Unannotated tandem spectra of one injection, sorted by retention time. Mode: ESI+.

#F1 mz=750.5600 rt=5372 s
359.3055:93 361.2773:175 364.2482:999 365.2759:80 387.2621:579 390.2831:569 392.2993:289 609.5834:178 707.6013:90 732.6671:489

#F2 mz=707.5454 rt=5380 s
184.0287:999 185.0002:423 186.1643:46 583.6016:150 592.4984:165 606.5430:42 609.7104:57 636.1981:42 665.6539:64 689.5669:49

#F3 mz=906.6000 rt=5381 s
629.6218:119 633.7180:116 646.6085:121 703.8154:116 761.8703:99 766.7043:104 794.6418:112 821.6447:999 889.0527:117 889.9907:105

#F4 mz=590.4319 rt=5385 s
265.2479:41 291.2617:57 447.3311:49 454.1253:31 489.4514:28 530.1993:35 554.4584:30 572.6129:170 573.4109:999 574.2227:49

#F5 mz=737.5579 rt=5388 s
184.1018:210 185.0152:163 263.3064:999 475.4796:384 508.4861:177 567.3181:164 596.0866:245 601.5200:242 663.5833:416 719.6492:484

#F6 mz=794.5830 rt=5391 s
184.0203:622 459.3023:152 523.5305:672 535.5366:115 549.6069:387 551.5640:136 653.5856:999 735.5524:280 776.6448:185 777.6122:160

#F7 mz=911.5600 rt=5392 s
282.9904:282 287.0575:34 509.3132:27 627.4843:45 629.5929:167 649.6340:70 650.5874:74 651.6565:999 669.5776:33 893.8689:34

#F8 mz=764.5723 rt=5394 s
184.0554:239 378.2855:367 493.5042:252 507.4731:145 623.6356:999 640.5541:182 705.5953:352 721.7321:159 730.4633:140 746.8303:297

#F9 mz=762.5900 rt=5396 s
183.9998:999 184.9828:185 186.0672:103 378.2944:29 577.6042:300 621.4399:39 744.5097:24 745.5433:28

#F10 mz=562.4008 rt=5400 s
201.1464:103 227.2046:190 255.7146:111 256.3231:96 371.3638:112 424.3212:100 533.1030:167 544.4501:999 545.4492:493 553.9902:302

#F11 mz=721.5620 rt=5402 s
184.0183:999 185.1061:211 469.3356:95 595.4396:703 596.4647:95 597.5607:318 606.3973:633 661.5005:244 703.5287:254 704.3870:400

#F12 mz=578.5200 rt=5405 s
239.2004:532 240.2763:393 265.2427:999 266.2551:829 321.3275:241 322.3697:172 341.3952:127 504.5027:274 560.6024:220 561.4020:285

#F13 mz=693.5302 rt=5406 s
184.0123:999 233.1905:328 309.3721:261 323.3159:234 392.2704:220 455.3158:319 606.4691:173 632.9691:283 675.4671:489 676.5356:172

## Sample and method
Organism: Homo sapiens
Instrument: LTQ Orbitrap Velos
Preparation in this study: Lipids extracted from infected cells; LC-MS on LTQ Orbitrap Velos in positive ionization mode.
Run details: material: cells; strain: 2B4; dose: MOI 5; treatment: icSARS-CoV delta ORF6 mutant infection; time: 12 h post-infection; method: lipidomics, positive ionization, LTQ Orbitrap Velos
Study: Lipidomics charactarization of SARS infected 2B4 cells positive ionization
